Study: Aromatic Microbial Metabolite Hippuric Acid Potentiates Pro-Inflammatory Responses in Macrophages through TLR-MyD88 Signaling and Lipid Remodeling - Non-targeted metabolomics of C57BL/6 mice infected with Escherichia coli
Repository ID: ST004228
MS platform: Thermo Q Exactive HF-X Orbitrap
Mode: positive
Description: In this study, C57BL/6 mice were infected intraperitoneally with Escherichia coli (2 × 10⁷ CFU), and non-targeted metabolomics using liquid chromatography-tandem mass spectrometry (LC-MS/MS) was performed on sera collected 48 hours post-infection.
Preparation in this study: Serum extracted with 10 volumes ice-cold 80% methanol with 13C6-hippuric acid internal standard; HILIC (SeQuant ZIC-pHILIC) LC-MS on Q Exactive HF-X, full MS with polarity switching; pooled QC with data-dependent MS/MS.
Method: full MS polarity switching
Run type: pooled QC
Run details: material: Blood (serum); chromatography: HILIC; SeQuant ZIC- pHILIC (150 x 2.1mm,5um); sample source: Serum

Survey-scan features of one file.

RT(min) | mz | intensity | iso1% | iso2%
16.12 | 486.8399 | 1.1e7 | 6 | 2
16.12 | 380.9011 | 1.1e7 | 5 | 3
16.14 | 128.9538 | 5.7e8 | 1 | 1
16.15 | 62.9821 | 5.6e7 | - | -
16.15 | 64.0161 | 5.3e7 | 2 | -
16.15 | 105.0427 | 8.6e6 | 5 | -
16.25 | 184.9205 | 8.7e6 | - | -
16.27 | 144.9278 | 4.5e7 | 1 | 7
16.28 | 128.9538 | 2.1e8 | - | -
16.28 | 62.9821 | 3.9e7 | - | -
16.28 | 250.8922 | 9.0e6 | 2 | 8
16.30 | 198.9537 | 1.1e7 | 1 | 1
16.32 | 135.1019 | 7.6e6 | - | -
16.34 | 78.9559 | 1.1e7 | - | -
16.38 | 144.9279 | 3.4e7 | - | -
16.38 | 94.9299 | 1.1e7 | - | -
16.40 | 160.9018 | 1.3e7 | 1 | 14
16.40 | 78.9559 | 1.0e7 | - | -
16.42 | 212.0957 | 3.1e7 | - | -
16.44 | 176.9717 | 1.9e7 | - | -
16.44 | 193.9984 | 1.0e7 | - | -
16.51 | 212.0957 | 3.5e7 | - | -
16.51 | 193.9984 | 1.2e7 | - | -
16.51 | 250.0516 | 8.8e6 | 7 | 5
16.53 | 94.9299 | 1.2e7 | - | -
16.57 | 176.9718 | 2.5e7 | - | -
16.72 | 176.9717 | 3.2e7 | - | -
16.78 | 193.9983 | 1.7e7 | - | -
16.80 | 135.1019 | 7.8e6 | - | -
16.82 | 104.0709 | 8.7e6 | - | -
16.89 | 193.9983 | 1.8e7 | - | -
16.89 | 104.0709 | 9.4e6 | - | -
16.95 | 212.0956 | 6.0e7 | - | -
16.95 | 176.9717 | 3.7e7 | - | -
17.01 | 193.9984 | 1.9e7 | - | -
17.01 | 135.1019 | 8.4e6 | - | -
17.02 | 176.9717 | 3.6e7 | - | -
17.06 | 104.0710 | 8.7e6 | - | -
17.10 | 198.9537 | 8.6e6 | - | -
17.12 | 176.9717 | 3.7e7 | - | -
